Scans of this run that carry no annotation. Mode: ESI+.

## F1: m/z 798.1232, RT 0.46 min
623.0321:3 622.0289:17 178.1043:3 177.1019:21 161.0785:10 160.0755:100

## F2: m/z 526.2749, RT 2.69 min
488.2916:7 487.2896:19 469.2784:5 365.1413:8 319.1973:11 270.1458:11 251.1021:10 224.1093:5 223.1081:23 218.1477:7 212.0991:5 201.1225:17 174.1310:12 173.1277:100 169.0959:11 147.1127:9 136.0741:8 86.0970:17

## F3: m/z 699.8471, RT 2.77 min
699.8461:37 640.2703:4 612.2751:4 540.2416:4 512.2445:3 357.2520:4 318.1349:4 253.0961:5 252.1101:3 230.1586:12 229.1547:100 226.1526:3 189.0863:4 171.0747:4 161.0918:3 129.1028:25 84.0814:3 70.0661:3

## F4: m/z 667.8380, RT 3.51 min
635.3267:13 622.0270:14 566.7730:15 538.2212:12 522.2444:18 494.2433:17 475.7369:19 358.2155:13 357.2140:100 259.1284:14 257.1255:13 226.1191:50 203.1410:16 186.0855:15 155.0804:67 132.1022:28 110.0718:11 86.0975:12

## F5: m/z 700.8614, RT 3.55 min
644.0138:50 397.2160:27 316.1895:27 229.1569:100 180.0963:37 136.0768:27

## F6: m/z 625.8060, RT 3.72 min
624.0347:16 623.0322:100 622.0280:47 577.3326:3 559.0197:5 558.0145:4 541.0087:10 540.0048:11 478.9911:3 477.9890:5 475.9917:3 415.9713:3 413.9790:3 393.9713:4 283.1753:3 274.1191:2 246.1236:5 159.0908:3

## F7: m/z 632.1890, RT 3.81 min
554.2288:2 553.2352:8 552.2305:20 540.2367:1 537.2383:2 536.2623:6 536.2237:9 535.2233:29 534.2198:100 520.2349:2 518.2517:2 516.2062:1 460.2431:1 411.2557:2 393.2386:3 86.0971:2

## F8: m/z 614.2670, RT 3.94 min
538.2798:7 536.2347:21 520.2694:38 518.2224:7 502.2587:41 500.2062:12 498.2882:10 484.2478:42 480.2764:17 464.2663:9 463.2712:31 462.2680:100 395.2548:30 338.2561:8 337.2524:28 319.2426:8 227.1393:7 148.0039:39

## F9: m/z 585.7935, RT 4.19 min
558.0160:14 475.9949:4 466.2385:8 344.1687:4 343.1647:100 315.1478:4 300.1207:7 229.1552:14 159.0927:5 86.0961:4

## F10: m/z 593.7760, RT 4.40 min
573.2592:19 572.2564:61 554.2479:11 481.1818:10 362.0997:34 279.1698:19 247.0793:10 235.1062:11 231.1124:13 231.0626:10 201.1228:27 174.1308:10 173.1278:89 132.1002:14 121.0836:14 120.0807:100 104.0531:22 101.0726:12

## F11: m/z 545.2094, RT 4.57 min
545.2127:6 527.1949:12 465.2535:4 447.2396:6 431.3047:5 430.3059:37 429.2996:100 429.2289:9 427.1971:5 412.2915:7 411.2892:20 411.2174:7 409.1931:5 407.1677:5 393.2822:10 355.2643:8 159.1048:4 145.1014:6

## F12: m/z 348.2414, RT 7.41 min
330.2047:11 329.2008:67 312.1935:15 311.1896:100 293.1797:21 224.0479:4 223.0461:13 193.1166:3 167.0247:10 149.0125:27 135.1197:6 131.0006:19 121.0344:3 112.0268:7 111.1167:5 95.0857:3 83.0871:4 81.0690:5

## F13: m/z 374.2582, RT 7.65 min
356.2170:3 355.2157:13 339.2094:4 338.2081:19 337.2723:3 337.2053:100 320.1975:3 319.1945:20 263.2359:4 206.1243:6 197.1208:8 167.0222:13 149.0114:28 135.1165:3 131.0009:25 123.1167:3 95.0859:4 81.0708:3

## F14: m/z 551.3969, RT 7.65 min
393.2303:6 375.7630:6 375.2620:12 374.7593:51 374.2586:100 355.2166:12 338.2082:15 337.2727:7 337.2052:87 319.1937:16 263.2374:11 243.1432:19 206.1236:30 197.1196:34 167.0230:13 149.0123:23 131.0019:14 95.0845:4

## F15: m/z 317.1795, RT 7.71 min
317.1790:100 297.1322:6 291.1323:6 245.1104:7 146.9964:6 128.9887:8

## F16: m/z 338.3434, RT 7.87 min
330.2062:17 329.2005:60 313.1927:4 312.1938:21 311.1895:100 293.1783:21

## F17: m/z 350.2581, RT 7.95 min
332.2210:16 331.2147:100 314.2128:10 313.2741:8 313.2059:40 295.1957:15 240.1511:5 231.1422:9 223.0501:17 167.0224:16 149.0108:15 131.0014:21 112.0278:6 95.0857:5

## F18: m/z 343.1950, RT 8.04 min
343.1945:100 229.0704:4 201.0415:5 189.0415:4 123.0124:4

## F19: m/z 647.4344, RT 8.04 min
384.2262:2 363.2046:3 362.2081:13 361.2053:54 347.1859:2 345.2396:12 345.2019:4 344.1959:26 343.1936:100 327.2156:2

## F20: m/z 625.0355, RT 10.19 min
623.0317:18 622.0288:100 558.0168:4 541.0080:1 540.0061:11 477.9890:4 475.9944:2 455.9868:2 415.9732:1 413.9765:1 393.9706:2 331.9532:1

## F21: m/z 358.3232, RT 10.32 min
343.2983:15 273.2235:18 220.1778:22 219.1751:100 217.1610:12 205.1580:7 203.1418:12 161.0961:8 115.9646:6

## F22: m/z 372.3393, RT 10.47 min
234.1922:13 233.1890:100 218.1613:6 217.1580:20 189.1290:5 177.1306:6 173.1313:5

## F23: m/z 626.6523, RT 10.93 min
625.0411:14 624.0338:93 623.0336:100 622.0267:4 560.0159:4 559.0272:8 542.0069:8 541.0094:23 540.0298:4 478.9928:7 477.9851:6 290.9263:4 191.9038:4 190.9007:19

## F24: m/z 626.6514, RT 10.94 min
625.0320:11 624.0345:83 623.0309:100 622.0219:5 560.0140:4 559.0211:9 542.0171:9 541.0084:20 478.9916:8 477.9937:5 477.0029:4 416.9657:5 291.9418:4 245.9349:5 191.9018:5 190.9003:8

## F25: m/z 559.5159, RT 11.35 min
559.5178:100 158.9629:4

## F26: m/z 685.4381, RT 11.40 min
685.4374:100

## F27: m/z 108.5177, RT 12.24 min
106.0150:77 102.9542:21 101.9480:61 99.9489:43 98.9616:19 97.0103:98 90.9481:27 88.0039:42 87.0044:18 72.9376:22 57.9373:100

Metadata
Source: Mus musculus
Instrument: impact
Preparation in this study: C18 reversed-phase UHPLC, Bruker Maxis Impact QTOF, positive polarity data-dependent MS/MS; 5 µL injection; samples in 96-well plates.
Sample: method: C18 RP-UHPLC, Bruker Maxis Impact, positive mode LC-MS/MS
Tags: GNPS, Metabolomics, mus musculus
MassIVE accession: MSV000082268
